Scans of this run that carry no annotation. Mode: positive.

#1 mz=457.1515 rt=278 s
strong (>30%): 199.036 231.063 249.073
medium (5-30%): 203.068 205.049 213.052 457.147
weak (<5%): 163.039 177.054 191.034 305.044 337.070

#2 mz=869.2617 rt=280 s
strong (>30%): 231.063 249.073
medium (5-30%): 199.037 229.047 457.147
weak (<5%): 203.067 213.051

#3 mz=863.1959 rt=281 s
strong (>30%): 229.047 245.021
medium (5-30%): 207.065 391.114 407.088 451.080
weak (<5%): 175.039 193.050 208.068

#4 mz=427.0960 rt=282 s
strong (>30%): 161.023 191.070 193.049 367.081
medium (5-30%): 133.028 159.044 165.054 175.039 190.062 205.049 207.065 221.044 289.049 317.044 335.055 349.070 377.065 395.074

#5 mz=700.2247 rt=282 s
strong (>30%): 161.023 193.049 207.065 221.044 377.065 395.075 427.102
medium (5-30%): 165.055 175.039 205.049 233.043 289.048 317.044 345.039 349.070 363.086 367.081 409.091

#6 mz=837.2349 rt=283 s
strong (>30%): 229.047 425.120
medium (5-30%): 391.116

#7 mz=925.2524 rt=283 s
strong (>30%): 513.136
medium (5-30%): 229.047 261.073 275.052 391.115
weak (<5%): 257.041 272.065 481.112 495.125

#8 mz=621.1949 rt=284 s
strong (>30%): 149.060 177.054 191.070 207.065
medium (5-30%): 147.044 159.044 175.039 189.054 193.049 209.081 333.076 363.086 365.103
weak (<5%): 93.070 303.064 305.080 337.107 539.090

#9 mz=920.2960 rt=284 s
strong (>30%): 193.049 207.065
medium (5-30%): 147.044 161.023 175.039 337.107 395.076
weak (<5%): 165.054 221.045 409.091 427.103

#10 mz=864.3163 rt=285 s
strong (>30%): 177.055 207.065
medium (5-30%): 147.044 149.059 175.039 191.070 193.049 209.081 229.047
weak (<5%): 165.054 230.050 335.091 337.108

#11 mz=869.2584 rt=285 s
strong (>30%): 229.047 231.063 249.073 457.147 467.094
medium (5-30%): 199.036 203.068 247.057 391.115
weak (<5%): 213.052 425.120

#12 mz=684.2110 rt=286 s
strong (>30%): 205.049 207.065 223.060
medium (5-30%): 149.060 173.023 175.039 177.055 191.034 191.070 193.049 207.031 209.080 219.065 221.044 291.088 319.060 361.070 379.081

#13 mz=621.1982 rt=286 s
strong (>30%): 149.060 175.039 177.055 191.070 193.050 207.065
medium (5-30%): 147.044 159.044 165.054 189.054 209.081 305.080 333.074 337.106 363.086 365.103 383.113 571.160

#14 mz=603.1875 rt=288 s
strong (>30%): 191.070 207.065
medium (5-30%): 147.044 159.044 175.039 189.055 193.049 277.085 305.080 333.076 337.106 363.085 365.101
weak (<5%): 177.054 192.078 205.049 289.087 347.091

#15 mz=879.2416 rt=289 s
strong (>30%): 229.047 261.073 391.115
medium (5-30%): 435.104 467.093 467.137
weak (<5%): 191.071 207.066

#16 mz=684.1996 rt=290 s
strong (>30%): 205.049 207.065 223.060 379.081 411.108
medium (5-30%): 173.023 175.039 191.034 193.050 219.065 221.044 291.064 319.060 335.091 347.055 351.086 395.075 427.101

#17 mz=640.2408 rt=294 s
strong (>30%): 191.070
medium (5-30%): 149.060 159.044 177.054 209.081 337.106 365.102 573.175
weak (<5%): 178.058 192.075 305.081 347.091 397.128 523.138 541.149

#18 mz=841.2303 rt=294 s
strong (>30%): 229.047 260.065
medium (5-30%): 147.044 175.039 177.055 189.055 191.070 193.050 205.049 207.065 333.076 335.093 363.086 365.102 841.225
weak (<5%): 161.023 337.107 379.081

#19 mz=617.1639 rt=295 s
strong (>30%): 191.070 205.049 206.057 207.065 319.060 333.075 335.091 351.085 361.070 379.080 393.095 475.080 507.107 567.128
medium (5-30%): 347.055 365.103 395.113 535.101

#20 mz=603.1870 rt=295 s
strong (>30%): 159.044 191.070 603.186
medium (5-30%): 175.039 189.055 193.049 207.065 305.080 333.076 347.091 365.102
weak (<5%): 147.044 231.026 289.085 319.095 335.091 337.106 397.128

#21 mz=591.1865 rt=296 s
strong (>30%): 149.059 175.039 191.070 193.049 205.049 207.065 265.086 293.080 307.095 335.090 353.101 453.135 481.128
medium (5-30%): 147.044 321.076 425.137 509.121 513.153

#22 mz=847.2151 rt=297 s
strong (>30%): 435.105
medium (5-30%): 177.055 191.070 229.047 391.115
weak (<5%): 192.074 403.080

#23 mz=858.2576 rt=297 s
strong (>30%): 207.065 319.060 333.075 351.086 365.102 379.080 411.107 435.122 463.119 481.128 495.145 509.123 513.155 523.140 527.173 541.148 555.165
medium (5-30%): 335.091

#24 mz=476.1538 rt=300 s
strong (>30%): 161.023 193.049 207.065 395.075 409.091
medium (5-30%): 165.055 175.039 205.049 221.044 228.039 229.047 317.044 345.039 349.070 367.081 377.065 427.102 435.105

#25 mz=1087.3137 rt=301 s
strong (>30%): 467.131
medium (5-30%): 199.037 229.047 231.063 390.107 391.115 435.105 437.121 599.188

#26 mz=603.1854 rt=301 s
strong (>30%): 191.070
medium (5-30%): 159.044 177.054 192.078 277.086 305.080 333.075 337.107 365.102
weak (<5%): 207.065 289.085 347.091 397.128

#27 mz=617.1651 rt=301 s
strong (>30%): 191.070 203.068 231.063 365.136 409.126
medium (5-30%): 175.039 199.036 205.049 206.057 207.065 229.047 335.090 361.070 364.128 379.077 394.103 437.120 573.209

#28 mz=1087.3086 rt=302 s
strong (>30%): 231.063 467.131
medium (5-30%): 191.070 199.036 229.047 390.107 391.115 435.104 437.119 599.188
weak (<5%): 231.026

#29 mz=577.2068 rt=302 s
strong (>30%): 191.070 365.102
medium (5-30%): 159.044 277.085 305.080 333.075 337.106 347.091
weak (<5%): 192.078 207.065 249.091 289.086 297.111 379.118 383.113 397.128

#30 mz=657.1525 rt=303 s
strong (>30%): 149.060 193.050 207.065 208.069 245.042 246.049 407.109 451.099 613.167 657.155
medium (5-30%): 150.063 194.053 202.060 221.044 229.047 241.047 410.093 452.108

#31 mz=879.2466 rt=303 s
strong (>30%): 229.047 435.104 467.131
medium (5-30%): 217.083 228.039 230.054 231.062 260.065 261.073 423.141

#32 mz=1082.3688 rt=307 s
strong (>30%): 207.065
medium (5-30%): 175.039 191.070 193.049 208.068 365.102 397.127
weak (<5%): 147.044 309.111 333.075 337.106 363.086

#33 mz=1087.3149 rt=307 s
strong (>30%): 229.047 231.063 390.107 391.112 435.105 436.109 437.118 467.131 597.173 598.176 599.181 643.174
medium (5-30%): 199.037 228.039 230.051 392.113 423.141 642.167

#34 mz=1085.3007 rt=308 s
strong (>30%): 229.047 390.107 435.105 597.173
medium (5-30%): 207.065 228.039 231.062 467.131 553.183 565.147 641.162
weak (<5%): 199.036 227.031 230.054 331.093 389.100 391.116 474.129

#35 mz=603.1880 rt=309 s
strong (>30%): 191.070 365.102
medium (5-30%): 159.044 175.039 192.078 193.050 207.065 249.091 277.086 289.086 297.111 305.080 333.075 337.107 347.091
weak (<5%): 179.070 309.111 397.127

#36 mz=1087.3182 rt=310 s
strong (>30%): 231.063 435.105 437.119 467.131
medium (5-30%): 199.037 203.068 229.047 379.151 390.106 391.115 405.093 423.141 436.112 599.186 643.179
weak (<5%): 261.073 419.110 581.177

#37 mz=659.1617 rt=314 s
strong (>30%): 201.052 202.060 231.062 233.041 245.042 247.036 409.123 421.088 453.114 615.181
medium (5-30%): 193.050 207.065 215.032 229.047 451.080 451.136 452.095 627.147

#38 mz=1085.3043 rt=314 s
strong (>30%): 390.107 597.173
medium (5-30%): 229.047 435.104 467.131 553.183 565.146
weak (<5%): 231.063 465.116 474.127

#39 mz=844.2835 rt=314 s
strong (>30%): 177.055 191.070 207.065 335.090 363.086 365.102
medium (5-30%): 149.060 159.044 175.039 193.050 209.081 303.066 305.080 333.076 347.091 364.094 379.118 397.130

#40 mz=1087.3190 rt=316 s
strong (>30%): 231.063 467.131
medium (5-30%): 199.036 203.068 229.047 259.058 260.066 261.074 391.115 423.141 435.105 437.120 675.205
weak (<5%): 213.052 379.151

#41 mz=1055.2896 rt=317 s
strong (>30%): 229.047 231.063 437.120
medium (5-30%): 199.036 203.068 207.065 435.105
weak (<5%): 213.052

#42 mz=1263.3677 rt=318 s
strong (>30%): 231.063 437.120
medium (5-30%): 199.037 203.068 229.047
weak (<5%): 213.052 435.105 436.110

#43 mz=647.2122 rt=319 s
strong (>30%): 145.062 204.076
medium (5-30%): 203.068 231.063 259.057 441.154 647.209
weak (<5%): 205.050 229.047 236.066 467.128

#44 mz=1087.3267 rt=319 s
strong (>30%): 231.063 259.057 437.193 467.131 673.189
medium (5-30%): 199.037 207.066 229.047 230.053 260.064 261.072 379.152 391.115 423.141 435.105 437.121 468.136 675.197

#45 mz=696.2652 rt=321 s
strong (>30%): 207.065
medium (5-30%): 175.039 193.049 245.226 263.237 337.273 395.112
weak (<5%): 81.070 95.086 109.101 147.044 363.086

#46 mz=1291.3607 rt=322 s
strong (>30%): 229.047 259.057 435.105
medium (5-30%): 207.065 208.069 230.054 231.062 260.061 261.065 390.106 423.141 467.130 468.134 597.172 641.161 673.188 674.191 675.196

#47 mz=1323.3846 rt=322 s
strong (>30%): 259.057 673.189
medium (5-30%): 391.113 423.141 435.105 467.131 641.163
weak (<5%): 230.054 629.201

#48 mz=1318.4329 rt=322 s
strong (>30%): 207.065
medium (5-30%): 175.039 193.049 363.086 381.097 395.112
weak (<5%): 147.044 303.065

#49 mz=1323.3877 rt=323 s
strong (>30%): 259.057 435.104 641.163 673.189
medium (5-30%): 207.065 229.048 230.055 363.121 390.107 391.115 423.142 466.123 467.131 585.210 597.172 629.198
weak (<5%): 389.097 403.079

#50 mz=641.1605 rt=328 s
strong (>30%): 229.047 435.105
medium (5-30%): 227.031 228.039 230.055 231.063 597.173 641.161
weak (<5%): 207.065 247.057 375.083 391.115 434.096 436.112

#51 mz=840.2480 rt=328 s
strong (>30%): 207.065 333.075 351.086 365.102 379.082 411.107 435.123 463.117 467.150 481.128 495.144 509.122 513.154 523.139 527.172 541.149
medium (5-30%): 465.135 763.200

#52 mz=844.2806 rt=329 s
strong (>30%): 207.065
medium (5-30%): 147.044 149.060 175.039 177.055 179.070 191.070 193.049 209.081 303.065 305.080 331.060 335.091 337.107 347.091 363.086 365.102 381.097

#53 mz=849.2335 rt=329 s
strong (>30%): 229.047 230.055 435.104 437.120 641.162
medium (5-30%): 231.062 391.115 436.112
weak (<5%): 199.036 403.078 419.110

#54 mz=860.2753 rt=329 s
strong (>30%): 207.065
medium (5-30%): 147.044 175.039 193.049 363.086 381.096
weak (<5%): 303.064 335.091

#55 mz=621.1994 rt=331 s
strong (>30%): 149.060 177.055 191.070 207.065 365.102
medium (5-30%): 175.039 193.050 209.083 233.044 277.085 289.085 305.080 333.076 337.106 347.090 351.086 383.112 416.089

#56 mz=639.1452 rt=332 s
strong (>30%): 177.055 191.070 207.065 227.031 228.039 229.047 366.105 433.089 434.097
medium (5-30%): 149.060 178.058 192.074 208.069 209.081 334.079 338.110 365.101 375.083

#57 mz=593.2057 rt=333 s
strong (>30%): 207.065
medium (5-30%): 147.044 149.060 175.039 193.049 363.086

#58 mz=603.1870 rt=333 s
strong (>30%): 191.070 365.102
medium (5-30%): 147.044 159.044 175.039 179.071 189.054 193.049 207.065 277.085 289.085 305.080 309.112 333.077 337.107 347.092 397.128 603.185

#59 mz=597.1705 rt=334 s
strong (>30%): 388.091 389.099 597.173
medium (5-30%): 199.037 203.068 231.063 553.181 565.144 579.164
weak (<5%): 177.055 200.045 232.071 329.077 358.083 389.147 390.106 537.147 569.177

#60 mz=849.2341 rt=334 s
strong (>30%): 229.047 230.055 435.104 437.121 641.163
medium (5-30%): 199.037 231.063 391.117 436.113
weak (<5%): 203.068 228.040 247.058 403.078 773.214

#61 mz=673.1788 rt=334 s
strong (>30%): 229.047 230.055
medium (5-30%): 231.026 259.057 260.065 391.116 435.105 436.112 466.123 467.130 629.161
weak (<5%): 245.042 247.058 407.071 461.085 641.160

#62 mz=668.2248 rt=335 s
strong (>30%): 207.065
medium (5-30%): 147.044 175.039 193.049 363.086
weak (<5%): 205.049 601.133

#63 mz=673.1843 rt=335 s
strong (>30%): 229.047 230.055 673.180
medium (5-30%): 260.065 435.104 436.113 467.131
weak (<5%): 247.057 391.115 629.195

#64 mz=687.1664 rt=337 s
strong (>30%): 231.026
medium (5-30%): 406.138 451.099 479.132 643.178 687.167
weak (<5%): 229.048 655.140

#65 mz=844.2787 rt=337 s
strong (>30%): 177.055 191.070 207.065 365.102
medium (5-30%): 147.044 149.059 159.044 175.039 193.049 209.081 277.086 305.080 333.075 335.092 337.107 347.091 363.086 397.127

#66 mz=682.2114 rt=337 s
strong (>30%): 193.049 205.049 207.065 219.065
medium (5-30%): 173.024 175.039 187.039 191.033 191.070 209.044 361.071 363.085 377.065 395.072 409.092 411.107 435.108 583.120

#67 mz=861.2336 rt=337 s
strong (>30%): 207.065 580.170
medium (5-30%): 147.045 175.039 176.043 177.054 191.070 193.049 194.054 208.069 359.088 363.085 364.088 418.103 493.161 521.159
weak (<5%): 229.047 231.026

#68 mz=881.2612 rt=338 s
strong (>30%): 229.047 230.055 259.057 673.188
medium (5-30%): 231.063 247.057 260.066 261.073 391.114 435.105 436.113 467.130 629.199 881.263
weak (<5%): 203.068 423.142 437.122 469.148

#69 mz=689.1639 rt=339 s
strong (>30%): 689.162
medium (5-30%): 245.021 246.029 276.039 451.080 452.087 657.134
weak (<5%): 146.174 194.980 231.026 645.172

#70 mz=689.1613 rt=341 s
strong (>30%): 689.164
medium (5-30%): 188.045 216.040 231.026 245.021 246.028 276.039 451.077 452.088 645.162 657.126
weak (<5%): 229.047 248.066 276.060 436.111 482.096 483.111 661.182

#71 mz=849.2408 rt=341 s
strong (>30%): 229.047 231.063 435.105
medium (5-30%): 199.036 203.068 228.039 230.054 391.115 436.110 437.120 641.161 805.236
weak (<5%): 227.031

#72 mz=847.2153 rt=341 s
strong (>30%): 229.047 230.055 435.105
medium (5-30%): 177.055 191.070 207.065 227.031 228.039 335.088 365.100 366.105 390.107 391.116 433.089 436.112 437.120 641.162 803.230

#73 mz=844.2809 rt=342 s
strong (>30%): 177.055 191.070 207.065 209.081 365.102
medium (5-30%): 149.060 159.044 175.039 193.050 277.086 305.080 333.076 337.107 347.091 363.086 379.117 395.112 397.128

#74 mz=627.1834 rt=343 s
strong (>30%): 231.063
medium (5-30%): 199.037 203.068 229.047 437.121
weak (<5%): 213.051 374.113 583.194

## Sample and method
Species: Stachytarpheta cayennensis
Acquired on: Q Exactive
Preparation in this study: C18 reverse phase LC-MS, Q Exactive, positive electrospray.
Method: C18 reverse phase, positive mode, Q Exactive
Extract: methanol-water (4:1)
Material: plant
Latitude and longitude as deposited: 21.64 N, 158.05 W
Study: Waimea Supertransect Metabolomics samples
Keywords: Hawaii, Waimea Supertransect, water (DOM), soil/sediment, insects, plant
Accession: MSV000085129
